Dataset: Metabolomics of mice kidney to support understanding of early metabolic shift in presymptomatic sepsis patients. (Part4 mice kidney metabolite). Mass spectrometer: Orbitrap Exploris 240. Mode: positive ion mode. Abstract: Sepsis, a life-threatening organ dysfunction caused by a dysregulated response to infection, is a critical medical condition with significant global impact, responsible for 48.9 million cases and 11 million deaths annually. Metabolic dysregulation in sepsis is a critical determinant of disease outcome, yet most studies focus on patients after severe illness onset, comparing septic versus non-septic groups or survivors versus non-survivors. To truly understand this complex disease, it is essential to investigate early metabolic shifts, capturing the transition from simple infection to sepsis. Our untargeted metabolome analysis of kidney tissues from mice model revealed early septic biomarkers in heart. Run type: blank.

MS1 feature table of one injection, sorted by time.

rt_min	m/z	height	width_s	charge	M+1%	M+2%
6.11	157.083	2.3e5	8	-	-	-
6.11	152.128	5.8e4	8	-	-	-
6.12	135.102	2.8e5	8	1	6	-
6.12	117.091	2.0e5	8	-	-	-
6.12	203.091	9.4e4	3	-	-	-
6.12	219.123	5.2e4	7	-	-	-
6.12	126.055	3.6e4	84	-	-	-
6.12	481.817	3.0e4	41	-	-	-
6.13	222.149	3.7e5	4	-	-	-
6.13	113.096	3.4e5	5	1	10	-
6.13	158.118	2.8e5	5	-	-	-
6.13	203.139	1.6e5	6	-	-	-
6.13	177.112	1.5e5	4	-	-	-
6.13	241.095	9.6e4	6	-	-	-
6.13	125.107	5.0e4	6	-	-	-
6.13	286.186	3.0e4	5	-	-	-
6.13	237.133	2.4e4	12	-	-	-
6.14	227.089	5.4e4	8	-	-	-
6.14	259.115	3.1e4	6	-	-	-
6.14	273.095	3.0e4	5	-	-	-
6.14	364.834	2.4e4	20	-	-	-
6.15	314.181	3.9e5	3	-	-	-
6.15	297.154	3.4e5	3	-	-	-
6.15	282.170	1.9e5	3	-	-	-
6.15	300.290	3.2e4	84	-	-	-
6.15	103.039	2.6e4	6	-	-	-
6.15	168.066	2.4e4	25	-	-	-
6.17	179.128	1.3e5	4	-	-	-
6.17	184.144	9.9e4	6	-	-	-
6.17	201.110	4.9e4	4	-	-	-
6.17	185.081	3.1e4	8	-	-	-
6.17	139.123	3.0e4	7	-	-	-
6.17	143.082	2.4e4	64	-	-	-
6.18	96.159	4.4e4	3	-	-	-
6.19	209.138	3.7e5	3	-	-	-
6.19	177.076	9.5e4	4	-	-	-
6.19	231.121	5.1e4	3	-	-	-
6.19	215.032	3.7e4	5	-	-	-
6.19	129.055	3.5e4	38	-	-	-
6.20	160.133	5.0e4	6	-	-	-
6.20	156.152	4.6e4	4	-	-	-
6.20	67.054	4.5e4	10	-	-	-
6.20	110.060	3.0e4	78	-	-	-
6.20	420.319	2.6e4	74	-	-	-
6.20	216.123	2.5e4	4	-	-	-
6.20	181.072	2.4e4	9	-	-	-
6.21	171.115	2.2e5	3	-	-	-
6.21	127.125	6.7e4	3	-	-	-
6.21	159.113	4.5e4	339	-	-	-
6.21	230.890	2.5e4	43	-	-	-
6.22	374.239	2.5e5	4	1	18	-
6.22	432.280	1.8e5	3	-	-	-
6.22	357.212	1.4e5	5	-	-	-
6.22	512.237	4.7e4	3	-	-	-
6.22	173.081	3.7e4	9	-	-	-
6.22	201.123	3.2e4	50	-	-	-
6.22	190.107	3.1e4	4	-	-	-
6.22	195.063	2.6e4	4	-	-	-
6.23	264.160	4.3e4	8	-	-	-
6.26	372.187	3.2e5	3	-	-	-
6.26	187.144	1.8e5	4	-	-	-
6.26	170.117	1.2e5	4	-	-	-
6.27	114.066	1.4e5	35	-	-	-
6.27	233.102	3.4e4	12	-	-	-
6.28	209.138	2.8e5	4	-	-	-
6.28	273.095	3.0e4	4	-	-	-
6.28	232.170	2.6e4	4	-	-	-
6.28	270.279	2.4e4	16	-	-	-
6.28	195.100	2.4e4	4	-	-	-
6.30	248.149	5.7e4	3	-	-	-
6.30	191.017	5.6e4	4	-	-	-
6.30	175.096	4.1e4	45	-	-	-
6.30	240.096	2.7e4	55	-	-	-
6.31	330.212	2.0e5	4	-	-	-
6.31	122.096	1.7e5	4	-	-	-
6.31	341.181	1.3e5	3	-	-	-
6.31	231.170	9.4e4	3	-	-	-
6.31	263.149	6.3e4	4	-	-	-
6.31	197.066	4.3e4	9	-	-	-
6.31	183.050	4.0e4	4	-	-	-
6.31	94.065	2.7e4	58	-	-	-
6.32	227.175	3.4e5	4	1	13	-
6.32	476.307	1.1e5	3	-	-	-
6.32	182.009	2.8e4	71	-	-	-
6.32	163.123	2.5e4	46	-	-	-
6.33	169.086	2.8e5	4	1	11	-
6.33	199.144	1.3e5	4	-	-	-
6.33	284.170	1.2e5	2	-	-	-
6.33	204.123	1.2e5	4	-	-	-
6.33	109.065	1.1e5	4	-	-	-
6.33	266.147	1.1e5	4	-	-	-
6.33	267.144	8.4e4	4	-	-	-
6.33	244.166	4.3e4	3	-	-	-
6.34	183.102	3.6e5	6	1	12	-
6.34	152.020	1.0e5	4	-	-	-
6.34	140.107	3.4e4	6	-	-	-
6.34	143.064	3.2e4	21	-	-	-
6.34	163.039	2.7e4	18	-	-	-
6.36	239.137	3.1e5	4	-	-	-
6.36	418.265	2.9e5	4	1	17	-
6.36	172.133	1.5e5	4	-	-	-
6.36	255.111	5.1e4	3	-	-	-
6.36	112.112	4.4e4	4	-	-	-
6.36	401.238	4.3e4	4	-	-	-
6.37	342.170	4.3e4	3	-	-	-
6.38	416.213	3.1e5	4	-	-	-
6.38	225.110	1.4e5	10	-	-	-
6.38	287.081	7.1e4	3	-	-	-
6.39	253.165	4.3e5	3	-	-	-
6.39	188.152	4.0e5	3	-	-	-
6.39	102.091	1.3e5	37	-	-	-
6.39	283.213	1.2e5	4	-	-	-
6.39	128.131	9.1e4	3	-	-	-
6.39	181.086	4.7e4	6	-	-	-
6.39	216.123	3.3e4	23	-	-	-
6.39	112.076	3.0e4	34	-	-	-
6.40	197.128	6.6e4	4	-	-	-
6.42	278.233	1.5e5	4	-	-	-
6.42	246.206	5.3e4	4	-	-	-
6.42	448.275	3.8e4	4	-	-	-
6.42	124.039	3.4e4	77	-	-	-
6.43	211.144	9.3e4	5	-	-	-
6.43	298.186	3.3e4	6	-	-	-
6.43	165.031	2.9e4	4	-	-	-
6.44	374.239	1.4e5	4	-	-	-
6.44	207.099	6.7e4	4	-	-	-
6.44	355.288	2.4e4	61	-	-	-
6.45	279.134	1.4e5	3	1	22	-
6.45	292.176	7.3e4	3	-	-	-
6.45	117.102	2.7e4	4	-	-	-
6.46	156.102	2.4e5	3	-	-	-
6.46	462.291	1.1e5	3	-	-	-
6.46	174.112	8.4e4	3	-	-	-
6.46	270.191	5.4e4	3	-	-	-
6.46	122.060	3.3e4	8	-	-	-
6.46	230.890	2.4e4	18	-	-	-
6.47	191.154	4.4e4	33	-	-	-
6.47	216.086	4.2e4	186	-	-	-
6.47	336.931	2.6e4	20	-	-	-
6.49	460.239	1.8e5	3	-	-	-
6.49	328.197	1.8e5	3	-	-	-
6.49	222.149	1.2e5	5	-	-	-
6.49	311.170	5.6e4	3	-	-	-
6.49	212.126	3.8e4	7	-	-	-
6.49	202.180	3.4e4	76	-	-	-
6.50	218.139	7.6e4	4	-	-	-
6.50	180.099	6.1e4	4	-	-	-
6.50	190.159	5.4e4	25	-	-	-
6.50	189.112	5.2e4	4	-	-	-
6.50	472.781	2.7e4	11	-	-	-
6.50	89.079	2.5e4	59	-	-	-
6.51	179.128	7.7e4	8	-	-	-
6.51	209.165	6.3e4	4	-	-	-
6.52	191.128	7.3e4	6	-	-	-
6.52	145.086	3.5e4	15	-	-	-
6.53	446.260	4.2e5	4	1	20	-
6.53	297.191	1.4e5	4	-	-	-
6.53	314.218	1.3e5	4	-	-	-
6.53	160.133	1.2e5	4	-	-	-
6.53	182.115	6.4e4	4	-	-	-
6.53	114.128	5.5e4	3	-	-	-
6.53	132.066	3.1e4	75	-	-	-
6.53	200.184	2.5e4	63	-	-	-
6.54	418.265	1.8e5	3	-	-	-
6.54	99.044	1.5e5	6	-	-	-
6.54	506.317	7.7e4	3	-	-	-
6.54	257.100	3.5e4	4	-	-	-
6.54	173.081	3.3e4	9	-	-	-
6.54	290.160	2.7e4	4	-	-	-
6.56	372.202	4.4e5	3	-	-	-
6.56	195.088	2.1e5	3	-	-	-
6.56	213.073	1.3e5	3	-	-	-
6.56	197.080	5.8e4	5	-	-	-
6.56	191.091	5.4e4	3	-	-	-
6.56	168.138	4.7e4	5	-	-	-
6.57	504.265	1.4e5	3	-	-	-
6.57	239.089	2.5e4	31	-	-	-
6.58	223.154	2.2e5	5	1	11	-
6.58	415.254	1.1e5	2	-	-	-
6.58	342.212	3.7e4	5	-	-	-
6.58	177.993	2.7e4	12	-	-	-
6.59	235.094	4.6e4	3	-	-	-
6.59	177.102	2.9e4	4	-	-	-
6.60	490.286	3.8e5	3	1	21	-
6.60	372.223	2.2e5	3	-	-	-
6.60	312.165	1.1e5	3	-	-	-
6.60	177.091	7.7e4	3	-	-	-
6.60	230.175	6.1e4	3	-	-	-
6.60	148.097	5.8e4	184	-	-	-
6.60	155.118	3.7e4	28	-	-	-
6.60	185.081	3.4e4	16	-	-	-
6.60	188.143	3.3e4	26	-	-	-
6.60	260.149	3.0e4	10	-	-	-
6.60	182.154	2.4e4	10	-	-	-
6.61	225.160	2.5e5	4	1	13	-
6.61	331.223	6.1e4	3	-	-	-
6.61	267.121	4.0e4	27	-	-	-
6.61	245.137	3.6e4	7	-	-	-
6.62	187.097	1.7e5	6	-	-	-
6.62	363.249	1.1e5	3	-	-	-
